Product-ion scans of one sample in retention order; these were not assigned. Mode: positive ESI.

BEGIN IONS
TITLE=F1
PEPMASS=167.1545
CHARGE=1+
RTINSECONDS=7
84.9598 999
87.0441 31
89.0598 88
102.9704 123
120.9811 36
125.9865 43
143.9971 35
151.0967 46
167.1544 270
END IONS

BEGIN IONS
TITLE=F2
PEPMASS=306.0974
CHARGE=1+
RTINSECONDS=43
89.9794 55
90.9767 244
91.8888 64
125.9747 60
176.1769 67
190.0869 713
194.0956 69
306.0973 999
END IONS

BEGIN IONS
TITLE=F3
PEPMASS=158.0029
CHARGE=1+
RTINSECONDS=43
55.9349 132
72.9374 85
78.9972 212
97.0077 425
106.9921 999
113.9639 402
125.0028 959
128.9510 239
131.9745 97
135.9458 93
END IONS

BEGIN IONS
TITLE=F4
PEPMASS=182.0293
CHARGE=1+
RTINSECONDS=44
72.9374 105
90.9477 57
113.9639 999
116.9664 67
130.9821 121
131.9746 185
141.9588 236
144.9977 92
159.0131 680
159.9692 120
END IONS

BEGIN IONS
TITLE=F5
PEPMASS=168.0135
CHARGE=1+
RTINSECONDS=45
84.9598 473
89.0598 126
102.9704 60
116.9663 87
128.0196 82
130.9821 427
144.9977 999
145.9969 74
146.0301 66
146.9940 52
END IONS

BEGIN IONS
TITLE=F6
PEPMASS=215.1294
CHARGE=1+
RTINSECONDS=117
58.9785 30
80.9480 414
90.9766 83
92.0927 50
192.9774 84
215.1293 999
END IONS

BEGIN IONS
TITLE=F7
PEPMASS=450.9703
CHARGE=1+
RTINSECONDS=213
53.0511 42
314.9955 999
315.9987 120
316.9910 105
END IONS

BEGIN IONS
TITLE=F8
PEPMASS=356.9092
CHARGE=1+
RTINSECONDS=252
64.9778 54
72.9969 40
90.9766 999
111.8751 44
150.8744 41
220.9348 483
283.8248 47
288.9218 180
END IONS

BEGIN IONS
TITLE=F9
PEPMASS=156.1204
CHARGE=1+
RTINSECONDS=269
77.0419 73
78.9973 63
87.0625 151
93.0366 58
97.0077 121
105.0732 999
106.9921 307
115.0939 86
125.0028 288
133.1047 252
END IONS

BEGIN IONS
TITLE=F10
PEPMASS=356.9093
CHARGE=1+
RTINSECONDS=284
64.9778 84
90.9766 999
170.2081 54
194.7648 61
212.9932 54
220.9348 598
220.9453 79
249.2751 56
288.9219 250
329.0064 59
END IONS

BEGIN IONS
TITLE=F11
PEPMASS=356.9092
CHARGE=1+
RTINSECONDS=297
61.0304 41
64.9778 53
72.0313 42
90.1266 41
90.9767 999
130.0116 42
220.9346 561
228.8812 48
288.9222 293
288.9359 54
END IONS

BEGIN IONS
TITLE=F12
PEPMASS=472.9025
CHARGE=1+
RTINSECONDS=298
64.9778 999
90.9766 117
158.9644 44
195.9191 43
200.9528 643
201.9561 54
226.8071 44
275.2978 43
280.8686 46
370.1106 45
END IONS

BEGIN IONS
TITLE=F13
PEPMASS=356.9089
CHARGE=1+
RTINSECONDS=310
81.9832 59
90.9766 999
147.0619 57
156.1217 73
210.8664 64
220.9349 860
239.1273 65
288.9221 353
END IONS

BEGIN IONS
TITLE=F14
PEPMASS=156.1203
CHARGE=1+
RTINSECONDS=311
77.0419 84
87.0625 131
93.0367 66
102.0914 44
105.0732 999
106.0727 53
106.0765 45
106.9921 47
115.0939 76
133.1046 279
END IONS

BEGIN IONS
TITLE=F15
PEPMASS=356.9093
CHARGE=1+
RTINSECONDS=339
74.0792 56
90.9767 999
104.0187 59
134.0297 60
219.1013 74
220.9348 621
243.1459 68
266.0811 64
288.9219 128
289.9271 75
END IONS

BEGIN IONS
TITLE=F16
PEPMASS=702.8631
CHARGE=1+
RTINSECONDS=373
90.9766 603
91.8881 129
158.9643 740
226.9517 999
230.0200 74
354.8482 64
461.7276 61
549.7318 67
626.2270 72
630.9684 64
END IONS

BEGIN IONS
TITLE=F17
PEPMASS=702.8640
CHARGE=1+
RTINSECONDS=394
90.9766 614
91.8887 74
114.1406 46
128.0903 46
158.9641 735
226.9514 999
353.1812 46
362.9278 69
364.7058 45
618.8065 51
END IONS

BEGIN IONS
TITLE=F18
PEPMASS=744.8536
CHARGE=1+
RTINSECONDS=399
64.9778 679
90.9765 98
132.1053 71
200.9529 999
227.8951 73
255.9406 69
301.9363 70
336.9273 116
581.2772 70
621.3011 70
END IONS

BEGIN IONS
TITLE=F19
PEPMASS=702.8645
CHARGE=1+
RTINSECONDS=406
90.9766 538
158.9642 569
226.9516 999
227.9545 72
255.0431 41
293.0708 42
362.9263 72
430.9136 44
495.2461 39
636.6129 40
END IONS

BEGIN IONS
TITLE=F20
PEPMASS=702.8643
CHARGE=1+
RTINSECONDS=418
90.9767 745
91.8870 41
91.8894 37
158.9641 746
226.9516 999
278.3120 34
323.1626 37
362.9268 93
491.9735 34
618.4476 34
END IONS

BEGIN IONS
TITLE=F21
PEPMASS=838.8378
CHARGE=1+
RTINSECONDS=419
90.9766 375
158.9641 395
218.0945 51
226.9516 999
273.7282 43
339.8152 54
362.9254 101
366.0301 55
535.2023 55
649.4020 51
END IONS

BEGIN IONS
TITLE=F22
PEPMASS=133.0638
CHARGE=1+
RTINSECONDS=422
65.0264 79
88.0044 73
89.0020 999
90.0007 138
91.0005 99
98.0073 423
99.0061 77
100.0140 84
117.9596 354
133.0638 394
END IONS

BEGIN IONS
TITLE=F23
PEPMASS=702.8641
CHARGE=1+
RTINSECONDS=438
90.9766 627
91.8880 42
158.9641 583
226.9515 999
227.9544 32
362.9253 120
388.3751 30
434.4901 27
578.6895 28
685.7206 26
END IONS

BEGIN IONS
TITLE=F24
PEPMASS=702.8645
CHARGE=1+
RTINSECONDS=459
90.9767 494
91.0671 35
91.8890 48
149.0564 39
158.9641 514
226.9516 999
362.9274 85
451.8021 37
501.4502 40
671.7966 44
END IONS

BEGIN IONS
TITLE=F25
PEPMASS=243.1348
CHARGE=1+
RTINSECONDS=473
90.9767 317
107.9669 999
161.0822 394
175.0343 65
179.0930 100
202.1092 519
220.1196 282
226.0806 47
226.1802 73
243.1354 88
END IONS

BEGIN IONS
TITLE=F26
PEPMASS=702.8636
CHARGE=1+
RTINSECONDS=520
90.9766 536
158.9641 623
226.9515 999
227.9548 28
294.9394 33
362.9264 102
END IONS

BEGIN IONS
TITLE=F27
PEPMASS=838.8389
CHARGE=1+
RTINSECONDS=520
90.9766 473
91.8891 79
158.9641 525
215.0831 23
226.9515 999
227.9552 61
292.8192 22
362.9266 121
430.9135 67
626.9993 24
END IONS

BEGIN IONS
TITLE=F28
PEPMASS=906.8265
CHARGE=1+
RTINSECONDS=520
90.9767 445
93.0384 36
158.9641 470
226.9515 999
229.8101 37
362.9263 117
387.8251 39
587.9206 40
690.8210 39
731.5026 41
END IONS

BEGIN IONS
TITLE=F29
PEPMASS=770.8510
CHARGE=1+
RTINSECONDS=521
90.9766 430
95.1125 67
158.9641 559
163.1890 61
226.9515 999
294.9383 77
346.0085 56
353.2037 56
362.9264 128
690.2534 72
END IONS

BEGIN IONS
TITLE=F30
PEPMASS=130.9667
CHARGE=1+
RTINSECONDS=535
77.9989 220
87.0041 999
88.0043 442
89.0020 164
96.0093 61
97.0098 121
98.0073 51
113.9638 748
115.9643 149
122.0194 65
END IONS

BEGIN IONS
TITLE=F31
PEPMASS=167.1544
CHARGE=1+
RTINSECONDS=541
84.9598 999
89.0597 22
102.9703 126
120.9811 26
125.9866 54
143.9971 39
146.0300 32
167.1544 189
END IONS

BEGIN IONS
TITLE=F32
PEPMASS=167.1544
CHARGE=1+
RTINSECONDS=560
84.9598 999
89.0597 69
102.9703 121
120.9810 25
125.9864 35
128.0197 34
143.9971 39
146.0300 36
151.0965 32
167.1544 226
END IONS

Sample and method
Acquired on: Q Exactive
Study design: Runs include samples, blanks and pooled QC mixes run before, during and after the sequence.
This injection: method: end of sequence; run type: pooled QC
Dataset: Laboratory UC Berkeley Metabolomics
MassIVE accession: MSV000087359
